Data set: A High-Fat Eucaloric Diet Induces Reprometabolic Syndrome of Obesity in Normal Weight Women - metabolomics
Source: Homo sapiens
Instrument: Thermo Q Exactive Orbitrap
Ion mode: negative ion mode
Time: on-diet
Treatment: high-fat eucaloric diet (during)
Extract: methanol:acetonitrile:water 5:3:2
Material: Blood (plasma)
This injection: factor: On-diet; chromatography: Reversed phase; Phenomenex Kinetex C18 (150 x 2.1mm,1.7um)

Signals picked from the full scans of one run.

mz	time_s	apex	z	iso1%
734.930	99	5.4e4	-	-
598.955	99	5.3e4	-	-
488.959	99	4.2e4	-	-
720.915	99	3.4e4	-	-
578.911	99	3.3e4	-	-
412.946	99	3.2e4	-	-
592.926	99	2.6e4	-	-
480.934	99	2.3e4	-	-
586.938	99	2.2e4	-	-
496.929	99	2.1e4	-	-
141.054	99	1.8e4	-	-
128.003	99	4.1e5	-	-
404.959	99	3.8e5	1	12
336.972	99	3.4e5	1	10
158.988	99	3.2e5	-	-
390.943	99	3.1e5	1	10
278.950	99	2.8e5	-	-
360.954	99	2.5e5	-	-
472.946	99	2.0e5	1	14
458.931	99	1.4e5	-	-
248.961	99	1.2e5	-	-
488.920	99	1.1e5	-	-
346.974	99	1.1e5	-	-
278.987	99	1.1e5	-	-
502.936	99	1.0e5	-	-
264.971	99	1.0e5	-	-
570.924	99	9.8e4	-	-
540.934	99	9.7e4	-	-
346.938	99	9.5e4	-	-
434.949	99	8.7e4	-	-
196.983	99	7.8e4	-	-
556.908	99	7.5e4	-	-
332.959	99	7.4e4	-	-
444.951	99	7.2e4	-	-
308.980	99	7.1e4	-	-
526.918	99	7.0e4	-	-
516.952	99	6.3e4	-	-
428.941	99	6.2e4	-	-
638.911	99	6.0e4	-	-
430.936	99	5.6e4	-	-
414.962	99	5.3e4	-	-
600.913	99	4.5e4	-	-
608.922	99	4.5e4	-	-
512.902	99	4.2e4	-	-
624.896	99	3.8e4	-	-
112.980	99	3.5e4	-	-
668.900	99	3.4e4	-	-
706.899	99	3.0e4	-	-
594.885	99	3.0e4	-	-
112.988	99	2.9e4	-	-
504.934	99	2.8e4	-	-
682.915	99	2.8e4	-	-
736.888	99	2.7e4	-	-
496.908	99	2.6e4	-	-
112.981	99	2.4e4	-	-
542.931	99	2.4e4	-	-
400.946	99	2.3e4	-	-
580.869	99	2.3e4	-	-
490.917	99	2.2e4	-	-
750.903	99	2.0e4	-	-
316.948	99	2.0e4	-	-
572.921	99	1.9e4	-	-
342.949	99	1.8e4	-	-
414.925	99	1.8e4	-	-
322.956	100	3.7e5	1	9
362.949	100	9.1e4	-	-
444.915	100	7.0e4	-	-
542.892	100	5.1e4	-	-
460.926	100	5.0e4	-	-
586.898	100	4.6e4	-	-
518.910	100	3.9e4	-	-
422.931	100	3.4e4	-	-
654.886	100	3.1e4	-	-
414.905	100	1.7e4	-	-
376.928	100	1.8e5	-	-
406.917	100	1.5e5	-	-
420.933	100	1.4e5	-	-
474.905	100	9.2e4	-	-
460.889	100	4.6e4	-	-
446.910	100	4.3e4	-	-
572.882	100	4.1e4	-	-
416.920	100	3.6e4	-	-
332.922	100	3.5e4	-	-
430.899	100	3.0e4	-	-
528.876	100	3.0e4	-	-
346.917	100	2.2e4	-	-
302.969	100	2.0e4	-	-
308.940	101	2.8e5	1	8
210.962	101	2.5e5	-	-
294.924	101	1.9e5	-	-
157.993	101	1.9e5	1	21
392.902	101	1.4e5	-	-
338.930	101	1.2e5	-	-
362.912	101	1.2e5	-	-
240.952	101	1.1e5	-	-
254.968	101	1.1e5	-	-
348.933	101	8.8e4	-	-
352.946	101	8.7e4	-	-
280.945	101	7.0e4	-	-
378.923	101	6.0e4	-	-
